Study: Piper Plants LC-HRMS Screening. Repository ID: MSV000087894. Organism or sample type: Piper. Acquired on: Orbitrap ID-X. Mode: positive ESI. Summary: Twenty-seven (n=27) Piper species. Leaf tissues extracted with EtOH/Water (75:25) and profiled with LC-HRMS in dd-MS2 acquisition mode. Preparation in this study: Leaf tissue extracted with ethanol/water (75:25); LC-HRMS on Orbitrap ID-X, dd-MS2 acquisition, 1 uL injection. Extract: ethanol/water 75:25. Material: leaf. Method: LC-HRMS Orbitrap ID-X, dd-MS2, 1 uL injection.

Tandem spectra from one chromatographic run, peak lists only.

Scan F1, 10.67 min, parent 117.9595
58.0653:100 59.0731:62 59.9303:1 76.9332:3 89.0389:1 94.9441:1 95.0495:4

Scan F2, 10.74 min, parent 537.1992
110.0588:4 161.0595:4 185.8083:4 221.1725:4 259.7842:3 267.0741:74 267.1040:5 269.0933:4 280.0951:100 280.1298:5 282.2785:4 297.0854:19 454.3512:4 537.2018:7

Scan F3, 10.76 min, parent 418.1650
92.0491:7 120.0442:23 121.0651:1 148.0392:100 179.0704:2 185.0840:2 186.0916:5 194.0936:4 201.0548:2 216.1023:5 255.1020:5 270.1256:13

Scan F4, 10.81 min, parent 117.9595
58.0649:100 59.0727:60 59.9300:1 76.9326:2 77.0382:1 95.0488:3

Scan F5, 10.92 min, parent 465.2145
121.0646:3 165.0908:3 177.0914:1 179.0703:1 181.0860:3 193.0857:17 208.1093:100 217.0863:3 219.1019:4 245.0786:2 260.1047:1 294.1253:2 309.1478:4 311.1282:1 325.1438:12 337.1435:3 340.1664:7

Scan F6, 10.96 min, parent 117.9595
58.0649:100 59.0727:63 59.9300:1 76.9327:3 94.9433:2 95.0488:2

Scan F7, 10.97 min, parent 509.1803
102.1346:4 121.0641:4 151.0757:6 153.0463:4 179.1064:5 181.0849:4 192.0779:12 193.0859:13 207.1013:9 225.1133:7 285.0744:5 300.6763:5 323.0920:100 341.1026:82 491.1684:5

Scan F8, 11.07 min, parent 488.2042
68.0491:5 70.0648:5 94.0286:3 96.0440:7 120.0428:3 147.0910:3 148.0392:23 149.0423:9 150.0549:100 151.0582:38 176.0889:2 188.0683:15 217.0976:8 218.0997:4 293.1155:2 295.1299:3 296.1359:4 310.1057:10

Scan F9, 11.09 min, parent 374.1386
91.0541:5 105.0696:100 121.0298:4 159.0789:4 161.0593:5 183.0679:11 186.0914:53 187.0764:6 197.0585:5 199.0628:12 214.0865:97 242.0814:47

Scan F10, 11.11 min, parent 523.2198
164.0706:49 266.1146:6 280.0950:100 283.1059:25 426.1674:7

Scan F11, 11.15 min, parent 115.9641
58.0649:100 59.0727:64 59.9301:1 76.9327:3 94.9431:2 95.0489:2

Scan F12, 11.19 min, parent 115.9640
58.0653:100 59.0732:60 59.9304:1 76.9332:3 94.9441:1 95.0497:2

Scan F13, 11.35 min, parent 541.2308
107.0340:6 131.0489:32 133.0851:8 161.0597:33 212.0681:8 250.0838:82 251.0935:8 268.0952:19 284.0885:10 312.1209:100

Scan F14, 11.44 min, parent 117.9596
58.0649:100 59.0728:59 59.9300:1 76.9328:3 94.9434:1 95.0488:2

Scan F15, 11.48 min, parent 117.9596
58.0649:100 59.0727:65 59.9300:1 76.9327:3 95.0488:3

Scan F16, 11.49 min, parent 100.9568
55.0543:3 58.0286:5 59.0602:100 60.0441:28

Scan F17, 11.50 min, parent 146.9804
64.9270:100 79.0540:5 91.0539:3 95.0488:2 105.0695:1 105.9536:12 106.0648:2 123.9641:6 132.0684:2

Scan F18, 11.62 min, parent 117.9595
58.0653:100 59.0732:63 59.9304:1 76.9333:2 77.0388:1 94.9439:1 95.0495:4

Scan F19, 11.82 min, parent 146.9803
64.9274:100 79.0544:5 91.0546:3 95.0495:2 105.0701:1 105.9543:8 106.0656:1 123.9650:10 132.0688:2 146.9810:1

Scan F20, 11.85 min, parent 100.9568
55.0540:4 58.0286:5 59.0602:100 60.0442:27

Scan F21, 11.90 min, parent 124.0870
80.0495:8 83.0607:28 96.0444:11 124.0876:100

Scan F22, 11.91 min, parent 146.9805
64.9270:100 79.0539:4 91.0540:2 105.9536:12 106.0649:1 123.9642:6 132.0679:1

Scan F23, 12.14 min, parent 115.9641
58.0653:100 59.0732:64 76.9333:3 94.9438:1 95.0495:3

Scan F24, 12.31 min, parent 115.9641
58.0649:100 59.0728:63 59.9300:1 76.9327:3 94.9432:2 95.0488:3

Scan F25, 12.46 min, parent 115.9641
58.0649:100 59.0728:62 76.9327:2 77.0383:1 94.9433:1 95.0489:4

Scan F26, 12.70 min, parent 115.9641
58.0649:100 59.0727:64 59.9300:2 76.9327:3 94.9432:1 95.0488:3

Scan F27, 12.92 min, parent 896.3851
133.0657:5 161.0595:100 172.9909:4 367.3944:6 517.3107:5 591.2612:33 651.2796:43

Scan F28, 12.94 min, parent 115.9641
58.0649:100 59.0727:62 59.9301:1 76.9327:3 94.9431:1 95.0490:2

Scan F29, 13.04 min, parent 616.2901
89.0602:8 133.0653:5 161.0607:53 165.0916:13 193.0873:100 262.1458:7 340.0157:5 375.2502:6 460.2449:5

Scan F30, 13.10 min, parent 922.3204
524.0905:14 536.1262:53 537.1340:31 553.1310:18 613.1854:37 614.1940:47 625.1494:35 626.1932:67 636.1750:31 637.1860:100 639.1641:23 653.1456:52 654.1884:53 665.1808:16 682.1835:67 762.2458:27 821.2582:49 922.3155:47

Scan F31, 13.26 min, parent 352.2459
67.0031:3 81.0188:100 94.0267:22 101.8615:3 108.0424:9 122.0586:5 131.9045:3 136.0739:11 150.0897:25 192.1004:5 194.1163:62 210.1119:14

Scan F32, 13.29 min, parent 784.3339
86.0966:4 132.8294:4 184.0733:84 224.0408:4 277.8650:4 458.2089:6 487.2167:5 529.2208:4 534.2244:5 575.2661:100 603.2581:9 617.2452:12 635.2843:23

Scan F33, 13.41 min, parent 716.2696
83.0864:9 89.0608:10 93.0711:13 95.0868:36 97.1023:8 105.0710:7 107.0865:7 109.1026:19 121.1030:11 123.1188:11 135.1185:8 527.1658:55 539.2026:76 573.4976:21 575.5131:16 585.2456:100 628.2276:35 657.2671:48

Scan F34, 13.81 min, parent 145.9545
56.0497:4 59.9303:3 60.9381:1 62.9292:100 63.9276:13 70.0651:1 73.0286:2 74.0601:2 77.9410:2 82.0654:15 100.0761:16 100.9578:1 103.9559:6 104.9526:1 104.9594:4 118.0868:2 121.9667:3 122.9705:2

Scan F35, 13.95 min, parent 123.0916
53.0384:2 55.0541:6 56.9647:6 58.9978:3 65.0384:3 67.0415:4 67.0540:6 79.0541:8 80.0492:4 80.0575:7 81.0697:12 82.0650:32 95.0490:2 95.0854:1 100.0237:1 108.0681:1 108.0759:2 123.0916:100

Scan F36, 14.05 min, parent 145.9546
56.0498:3 59.9304:2 62.9293:100 63.9277:14 73.0290:1 74.0602:1 77.9410:2 82.0654:12 100.0762:14 100.9570:1 103.9562:8 104.9524:2 104.9595:4 118.0869:2 121.9669:3 122.9700:3 131.9623:1

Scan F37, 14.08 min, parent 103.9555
58.0649:47 60.0806:55 60.9576:9 62.9288:100

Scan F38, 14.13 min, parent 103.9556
56.0493:7 58.0649:30 60.0806:44 62.9288:100

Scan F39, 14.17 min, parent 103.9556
56.0652:5 58.0649:39 60.0806:53 62.9288:100

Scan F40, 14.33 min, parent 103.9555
58.0649:45 60.0806:54 62.9288:100

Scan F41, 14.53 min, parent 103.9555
56.0493:8 58.0649:35 60.0805:58 62.9288:100

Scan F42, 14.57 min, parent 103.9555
58.0649:38 60.0806:57 62.9288:100 63.0104:6

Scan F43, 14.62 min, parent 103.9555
56.0494:6 58.0649:39 60.0806:64 62.9288:100

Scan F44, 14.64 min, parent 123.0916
53.0388:2 55.0544:6 56.9651:1 58.9983:1 65.0388:2 67.0419:6 67.0544:5 68.9399:1 71.0714:1 79.0545:6 80.0498:3 80.0578:4 81.0701:8 82.0654:33 95.0496:1 108.0686:2 108.0764:1 123.0922:100

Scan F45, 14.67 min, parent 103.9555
58.0649:31 60.0806:84 62.9288:100

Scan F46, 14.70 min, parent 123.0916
53.0384:2 55.0541:5 56.9647:2 64.8929:1 65.0384:2 67.0414:6 67.0540:4 68.9273:1 79.0540:6 80.0492:3 80.0572:4 81.0696:6 82.0649:31 95.0490:2 95.0858:1 108.0680:2 108.0763:2 123.0915:100

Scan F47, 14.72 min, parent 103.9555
58.0649:44 60.0806:70 62.9288:100

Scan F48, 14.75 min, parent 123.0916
53.0384:2 55.0541:6 56.9646:1 65.0383:2 67.0414:6 67.0539:5 79.0540:5 80.0492:3 80.0573:5 81.0696:7 82.0649:31 93.0697:1 95.0489:1 95.0858:1 107.0689:1 108.0678:2 108.0762:2 123.0914:100

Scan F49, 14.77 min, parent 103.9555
58.0649:36 60.0806:72 62.9288:100 69.9727:4

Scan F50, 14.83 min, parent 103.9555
58.0650:42 60.0806:60 62.9288:100

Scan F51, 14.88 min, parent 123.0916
53.0388:2 55.0544:6 56.9650:1 65.0387:2 67.0419:4 67.0544:4 78.0412:1 79.0545:6 80.0498:3 80.0579:6 81.0702:8 82.0654:33 95.0495:1 97.0287:1 107.0687:1 108.0687:2 108.0766:2 123.0922:100

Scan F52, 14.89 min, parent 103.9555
58.0650:42 60.0806:80 62.9288:100

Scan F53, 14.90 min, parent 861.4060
95.0853:3 239.1552:2 267.1490:19 337.2734:7 338.2764:4 355.1276:2 529.2200:4 547.2385:5 565.2765:3 575.2641:100 576.2581:3 593.2750:4 603.2568:9 635.2844:19 635.4687:4 653.2946:5 801.3809:3 829.3818:4

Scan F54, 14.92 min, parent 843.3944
106.1248:1 106.9790:1 108.9278:1 112.1292:1 157.1560:2 199.0215:2 260.3016:3 455.8976:2 529.2216:3 530.2236:4 548.2397:4 566.6288:2 575.2640:34 576.2678:100 604.2650:8 635.2809:5 636.2887:19

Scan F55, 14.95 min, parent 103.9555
56.0494:6 58.0649:35 60.0805:84 62.9288:100

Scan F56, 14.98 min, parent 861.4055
226.1460:4 239.1526:4 253.1325:4 267.1489:39 293.1654:8 355.1280:10 473.2453:7 565.2793:13 575.2651:100 576.2526:7 593.2771:20 603.2612:13 620.2916:3 635.2856:20 653.2956:5 801.3855:8 829.3714:7 861.3988:5

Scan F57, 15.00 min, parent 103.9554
56.0493:8 58.0649:46 60.0806:89 62.9288:100

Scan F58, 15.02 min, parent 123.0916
53.0385:1 54.0336:1 54.0417:1 55.0541:5 65.0384:2 67.0415:4 67.0541:4 79.0541:5 80.0492:3 80.0574:6 81.0697:6 82.0650:28 96.0809:1 106.0652:1 107.0686:1 108.0681:3 108.0764:2 123.0915:100

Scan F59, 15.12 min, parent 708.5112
187.9604:2 270.2485:2 333.3495:2 383.1457:5 439.2114:25 495.2742:100 551.3386:39 607.4086:6

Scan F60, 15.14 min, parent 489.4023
89.0589:6 208.1307:21 297.9961:6 319.7480:5 457.3777:27 489.4031:100
